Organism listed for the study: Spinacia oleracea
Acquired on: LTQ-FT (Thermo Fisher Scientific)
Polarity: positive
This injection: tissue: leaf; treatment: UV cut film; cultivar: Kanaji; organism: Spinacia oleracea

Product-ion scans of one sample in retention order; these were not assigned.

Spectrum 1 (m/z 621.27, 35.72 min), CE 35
#1 (561.26,100)
#2 (593.27,29)
#3 (589.25,9)
#4 (562.22,7)
#5 (533.28,7)
#6 (487.21,3)
#7 (529.22,2)

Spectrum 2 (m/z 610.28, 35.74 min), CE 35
#1 (397.21,100)
#2 (448.19,98)
#3 (398.24,23)
#4 (577.25,23)
#5 (449.31,21)
#6 (195.11,19)
#7 (365.20,12)
#8 (436.15,11)
#9 (368.15,11)
#10 (578.25,10)
#11 (236.15,8)
#12 (366.30,6)
#13 (174.22,4)
#14 (434.18,3)
#15 (336.17,3)
#16 (224.15,3)
#17 (437.19,2)
#18 (592.27,2)
#19 (192.10,2)
#20 (369.29,2)

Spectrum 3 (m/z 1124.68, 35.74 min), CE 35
#1 (1066.62,100)
#2 (1065.73,46)
#3 (1106.59,29)
#4 (995.51,9)
#5 (1105.56,8)
#6 (1038.54,6)
#7 (1067.56,6)
#8 (1096.65,4)
#9 (864.45,4)
#10 (994.47,4)
#11 (949.64,3)
#12 (1062.62,2)
#13 (899.56,2)
#14 (863.42,2)

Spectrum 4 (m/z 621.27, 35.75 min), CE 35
#1 (561.25,100)
#2 (593.29,29)
#3 (589.21,8)
#4 (562.33,8)
#5 (533.28,7)
#6 (594.33,2)
#7 (529.20,2)
#8 (487.24,2)

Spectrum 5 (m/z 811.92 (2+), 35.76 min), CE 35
#1 (736.98,100)
#2 (680.20,50)
#3 (680.96,28)
#4 (723.01,19)
#5 (1165.48,17)
#6 (666.65,14)
#7 (788.30,11)
#8 (789.05,10)
#9 (1166.45,9)
#10 (1222.47,9)
#11 (794.06,9)
#12 (1164.48,9)
#13 (737.89,7)
#14 (1066.36,7)
#15 (727.97,6)
#16 (665.97,6)
#17 (1223.49,5)
#18 (793.27,4)
#19 (995.46,4)
#20 (1065.37,4)
#21 (1067.44,3)
#22 (1221.47,3)
#23 (994.42,3)
#24 (308.16,3)
#25 (667.40,3)
#26 (724.00,3)
#27 (728.78,2)

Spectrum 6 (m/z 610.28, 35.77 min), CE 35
#1 (448.17,100)
#2 (397.18,98)
#3 (577.25,24)
#4 (398.19,23)
#5 (449.19,22)
#6 (195.13,19)
#7 (436.08,15)
#8 (365.27,14)
#9 (368.17,10)
#10 (236.15,9)
#11 (578.24,8)
#12 (366.24,4)
#13 (174.21,3)
#14 (224.14,3)
#15 (434.22,3)
#16 (336.29,3)
#17 (437.12,2)
#18 (369.18,2)
#19 (380.39,2)
#20 (192.22,2)
#21 (591.23,2)
#22 (592.28,2)

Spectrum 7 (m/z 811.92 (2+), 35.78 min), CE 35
#1 (736.82,100)
#2 (680.27,69)
#3 (737.50,42)
#4 (723.02,27)
#5 (681.03,25)
#6 (1165.54,22)
#7 (666.26,21)
#8 (788.36,17)
#9 (1222.56,12)
#10 (1066.44,12)
#11 (793.60,10)
#12 (1166.51,9)
#13 (1164.59,9)
#14 (667.00,8)
#15 (728.47,7)
#16 (1223.54,7)
#17 (789.04,6)
#18 (1065.40,6)
#19 (1221.54,5)
#20 (995.43,4)
#21 (1067.40,4)
#22 (727.74,4)
#23 (671.60,3)
#24 (994.57,3)
#25 (308.19,3)
#26 (1137.52,2)
#27 (724.01,2)
#28 (1167.62,2)
#29 (794.98,2)
#30 (780.41,2)
#31 (1359.65,2)

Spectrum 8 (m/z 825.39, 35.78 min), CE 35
#1 (683.50,100)
#2 (694.96,61)
#3 (684.58,60)
#4 (725.50,42)
#5 (807.72,35)
#6 (336.89,25)
#7 (586.20,25)
#8 (737.41,25)
#9 (548.47,25)
#10 (736.28,22)
#11 (784.94,19)
#12 (571.47,16)
#13 (763.51,16)
#14 (781.12,15)
#15 (665.27,15)
#16 (435.40,13)
#17 (549.47,13)
#18 (808.39,13)
#19 (696.52,12)
#20 (812.54,11)
#21 (500.26,10)
#22 (453.18,10)
#23 (702.50,9)
#24 (379.25,9)
#25 (628.40,9)
#26 (701.80,9)
#27 (781.77,8)
#28 (637.20,8)
#29 (313.22,7)
#30 (554.29,7)

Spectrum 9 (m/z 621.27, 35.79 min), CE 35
#1 (561.25,100)
#2 (593.26,29)
#3 (562.32,9)
#4 (589.23,8)
#5 (533.22,7)
#6 (594.23,2)
#7 (529.19,2)
#8 (487.31,2)

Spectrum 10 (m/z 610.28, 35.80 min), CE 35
#1 (448.18,100)
#2 (397.17,94)
#3 (398.20,22)
#4 (577.22,21)
#5 (449.30,20)
#6 (195.10,16)
#7 (365.20,14)
#8 (436.13,14)
#9 (368.15,11)
#10 (236.15,10)
#11 (578.24,9)
#12 (366.22,5)
#13 (224.14,4)
#14 (434.22,3)
#15 (437.24,3)
#16 (174.14,3)
#17 (591.21,2)
#18 (336.25,2)
#19 (348.23,2)
#20 (369.20,2)
#21 (192.22,2)
#22 (592.19,2)

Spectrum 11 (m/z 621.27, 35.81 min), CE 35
#1 (561.26,100)
#2 (593.27,29)
#3 (589.22,9)
#4 (562.38,8)
#5 (533.22,7)
#6 (487.34,3)
#7 (594.35,3)
#8 (529.22,2)

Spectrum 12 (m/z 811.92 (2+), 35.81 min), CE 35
#1 (736.79,100)
#2 (680.26,72)
#3 (737.49,46)
#4 (681.03,27)
#5 (666.29,22)
#6 (1165.51,21)
#7 (722.83,16)
#8 (788.31,14)
#9 (1164.56,13)
#10 (1222.52,13)
#11 (1166.48,11)
#12 (1066.38,10)
#13 (788.96,10)
#14 (723.56,10)
#15 (667.11,9)
#16 (728.02,8)
#17 (793.99,8)
#18 (793.19,6)
#19 (1223.48,6)
#20 (1221.48,6)
#21 (1065.40,5)
#22 (995.38,5)
#23 (1067.42,4)
#24 (308.25,3)
#25 (994.33,2)
#26 (671.69,2)
#27 (657.50,2)
#28 (538.26,2)

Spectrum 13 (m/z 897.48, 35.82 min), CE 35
#1 (852.64,100)
#2 (485.32,62)
#3 (442.37,35)

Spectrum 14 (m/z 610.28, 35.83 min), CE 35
#1 (448.16,100)
#2 (397.20,96)
#3 (449.16,26)
#4 (577.25,25)
#5 (398.26,25)
#6 (195.18,17)
#7 (436.10,15)
#8 (365.20,14)
#9 (368.16,12)
#10 (578.27,9)
#11 (236.12,8)
#12 (366.22,5)
#13 (336.29,3)
#14 (174.13,3)
#15 (369.24,3)
#16 (434.22,3)
#17 (591.27,3)
#18 (592.21,3)
#19 (224.18,3)
#20 (348.24,3)
#21 (437.24,3)
#22 (192.18,2)
#23 (380.27,2)

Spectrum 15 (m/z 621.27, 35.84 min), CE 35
#1 (561.25,100)
#2 (593.28,29)
#3 (589.21,8)
#4 (562.24,7)
#5 (533.28,7)
#6 (487.30,2)
#7 (529.20,2)

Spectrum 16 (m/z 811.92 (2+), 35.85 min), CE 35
#1 (736.74,100)
#2 (680.29,74)
#3 (737.47,61)
#4 (680.98,32)
#5 (1165.47,26)
#6 (788.50,25)
#7 (666.22,22)
#8 (722.76,18)
#9 (1166.50,14)
#10 (667.01,13)
#11 (723.53,13)
#12 (1222.49,12)
#13 (1164.48,11)
#14 (1066.49,11)
#15 (793.62,9)
#16 (728.06,7)
#17 (1223.48,7)
#18 (995.42,7)
#19 (1065.39,7)
#20 (1221.45,6)
#21 (1067.40,5)
#22 (308.09,4)
#23 (994.39,3)
#24 (794.44,3)
#25 (996.46,2)
#26 (780.42,2)
#27 (658.07,2)
#28 (728.90,2)
#29 (1137.58,2)
#30 (1359.59,2)
#31 (682.19,2)
#32 (789.52,2)
#33 (290.31,2)
#34 (538.07,2)

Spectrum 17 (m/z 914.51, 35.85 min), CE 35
#1 (588.30,100)
#2 (439.44,88)
#3 (744.01,77)
#4 (627.32,77)
#5 (438.79,54)
#6 (421.30,34)

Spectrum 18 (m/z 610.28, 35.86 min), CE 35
#1 (448.20,100)
#2 (397.21,96)
#3 (449.20,24)
#4 (398.30,21)
#5 (577.22,21)
#6 (195.10,19)
#7 (365.22,13)
#8 (436.11,13)
#9 (368.13,11)
#10 (236.17,10)
#11 (578.26,9)
#12 (366.18,5)
#13 (174.14,4)
#14 (437.21,3)
#15 (224.16,3)
#16 (592.18,3)
#17 (434.22,3)
#18 (192.16,3)
#19 (591.25,2)
#20 (348.19,2)
#21 (196.20,2)

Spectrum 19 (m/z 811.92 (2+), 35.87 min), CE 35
#1 (736.72,100)
#2 (680.18,68)
#3 (737.44,65)
#4 (680.97,39)
#5 (1165.56,28)
#6 (788.54,24)
#7 (666.19,23)
#8 (666.97,15)
#9 (1222.53,15)
#10 (722.74,14)
#11 (723.45,14)
#12 (1166.53,14)
#13 (1164.52,12)
#14 (1066.48,9)
#15 (1223.52,9)
#16 (728.04,7)
#17 (1065.51,7)
#18 (793.94,7)
#19 (995.42,6)
#20 (1067.42,6)
#21 (1221.49,4)
#22 (789.49,4)
#23 (308.23,4)
#24 (994.41,4)
#25 (793.26,3)
#26 (671.71,3)
#27 (794.56,3)
#28 (1167.54,3)
#29 (538.29,3)
#30 (728.94,2)
#31 (1224.42,2)

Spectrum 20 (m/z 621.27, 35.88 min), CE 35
#1 (561.24,100)
#2 (593.26,30)
#3 (589.26,8)
#4 (562.23,7)
#5 (533.23,7)
#6 (487.25,3)
#7 (594.22,2)
#8 (529.20,2)

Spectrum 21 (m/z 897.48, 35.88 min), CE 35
#1 (769.66,100)
#2 (529.42,67)
#3 (393.69,27)
#4 (761.17,27)
#5 (464.31,21)
#6 (710.34,19)
#7 (760.29,17)
#8 (764.67,12)
#9 (356.39,11)

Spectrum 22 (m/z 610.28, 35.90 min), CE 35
#1 (397.24,100)
#2 (448.19,96)
#3 (398.32,22)
#4 (577.22,22)
#5 (449.17,20)
#6 (195.10,17)
#7 (365.20,14)
#8 (436.05,13)
#9 (368.17,11)
#10 (578.24,8)
#11 (236.15,8)
#12 (366.22,5)
#13 (174.20,4)
#14 (592.29,3)
#15 (224.22,3)
#16 (434.22,3)
#17 (369.28,3)
#18 (560.31,2)
#19 (192.12,2)
#20 (336.08,2)
#21 (348.24,2)
#22 (591.28,2)

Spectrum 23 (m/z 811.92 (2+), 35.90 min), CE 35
#1 (736.76,100)
#2 (680.26,78)
#3 (737.48,73)
#4 (681.01,37)
#5 (788.57,30)
#6 (1165.49,26)
#7 (666.18,24)
#8 (667.00,18)
#9 (722.82,17)
#10 (1164.57,14)
#11 (1222.49,14)
#12 (1166.46,13)
#13 (1066.48,11)
#14 (723.51,10)
#15 (728.16,10)
#16 (794.14,9)
#17 (1223.50,9)
#18 (1065.57,8)
#19 (793.31,7)
#20 (1067.52,6)
#21 (1221.49,6)
#22 (994.42,5)
#23 (995.36,4)
#24 (308.28,4)
#25 (672.08,4)
#26 (789.48,3)
#27 (1167.48,3)
#28 (728.99,3)
#29 (538.19,2)
#30 (996.37,2)
#31 (1137.59,2)
#32 (421.15,2)
#33 (1359.59,2)
#34 (781.26,2)
#35 (780.38,2)

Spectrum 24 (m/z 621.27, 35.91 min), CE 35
#1 (561.24,100)
#2 (593.28,28)
#3 (589.26,9)
#4 (533.28,7)
#5 (562.31,7)
#6 (487.20,2)

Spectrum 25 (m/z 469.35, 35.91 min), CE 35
#1 (451.04,100)
#2 (423.28,77)
#3 (460.32,66)
#4 (397.02,45)
#5 (329.72,40)
#6 (347.49,37)
#7 (409.37,33)
#8 (217.15,27)
#9 (220.82,24)
#10 (203.61,22)
#11 (357.07,21)
#12 (211.11,21)
#13 (442.15,20)
#14 (414.14,19)
#15 (367.41,17)
#16 (215.10,16)
#17 (163.07,16)
#18 (411.58,16)
#19 (313.29,15)
#20 (328.66,13)
#21 (432.96,13)
#22 (301.32,12)
#23 (406.41,10)

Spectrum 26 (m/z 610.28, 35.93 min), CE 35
#1 (448.18,100)
#2 (397.20,97)
#3 (398.22,24)
#4 (577.25,23)
#5 (449.31,21)
#6 (195.08,18)
#7 (365.24,15)
#8 (436.12,14)
#9 (368.24,10)
#10 (236.20,9)
#11 (578.19,9)
#12 (366.25,4)
#13 (434.20,4)
#14 (174.20,3)
#15 (224.25,3)
#16 (592.25,3)
#17 (369.28,3)
#18 (437.36,2)
#19 (380.27,2)
#20 (192.23,2)
#21 (348.24,2)
#22 (413.15,2)
#23 (591.23,2)

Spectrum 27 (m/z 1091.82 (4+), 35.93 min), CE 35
#1 (1139.67,100)
#2 (1214.54,63)
#3 (1058.72,56)
#4 (1010.82,28)
#5 (1105.46,27)
#6 (1143.14,20)
#7 (667.18,19)
#8 (1633.51,13)
#9 (1393.03,13)
#10 (513.48,12)
#11 (1313.30,12)
#12 (1657.77,10)
#13 (1064.45,8)
#14 (607.35,8)
#15 (792.45,7)
#16 (1996.82,7)
#17 (1487.57,7)
#18 (1356.76,7)
#19 (1044.89,6)
#20 (1713.46,5)
#21 (624.34,5)
#22 (866.98,4)
#23 (659.14,4)
#24 (1063.26,4)

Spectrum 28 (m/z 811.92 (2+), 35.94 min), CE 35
#1 (736.98,100)
#2 (680.23,45)
#3 (680.99,25)
#4 (1165.51,19)
#5 (666.25,16)
#6 (722.74,12)
#7 (788.30,9)
#8 (788.98,9)
#9 (1164.44,8)
#10 (1166.51,8)
#11 (1066.40,8)
#12 (1222.50,8)
#13 (667.02,8)
#14 (723.49,8)
#15 (793.64,7)
#16 (728.03,6)
#17 (737.94,6)
#18 (1065.40,4)
#19 (995.38,4)
#20 (1223.49,4)
#21 (1221.58,3)
#22 (1067.34,3)
#23 (794.36,2)
#24 (308.31,2)
#25 (781.27,2)

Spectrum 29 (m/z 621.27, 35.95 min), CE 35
#1 (561.28,100)
#2 (593.32,26)
#3 (589.16,8)
#4 (562.34,8)
#5 (533.33,6)
#6 (594.34,2)
#7 (529.31,2)
#8 (487.25,2)

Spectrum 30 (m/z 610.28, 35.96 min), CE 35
#1 (448.15,100)
#2 (397.24,97)
#3 (398.24,25)
#4 (449.27,24)
#5 (577.16,24)
#6 (195.11,19)
#7 (365.27,15)
#8 (436.10,14)
#9 (368.19,13)
#10 (236.26,10)
#11 (578.28,8)
#12 (366.31,5)
#13 (224.07,3)
#14 (174.18,3)
#15 (437.26,3)
#16 (369.28,3)
#17 (592.21,3)
#18 (434.23,3)
#19 (591.21,3)
#20 (380.22,3)
#21 (336.35,2)
#22 (192.15,2)
#23 (348.29,2)
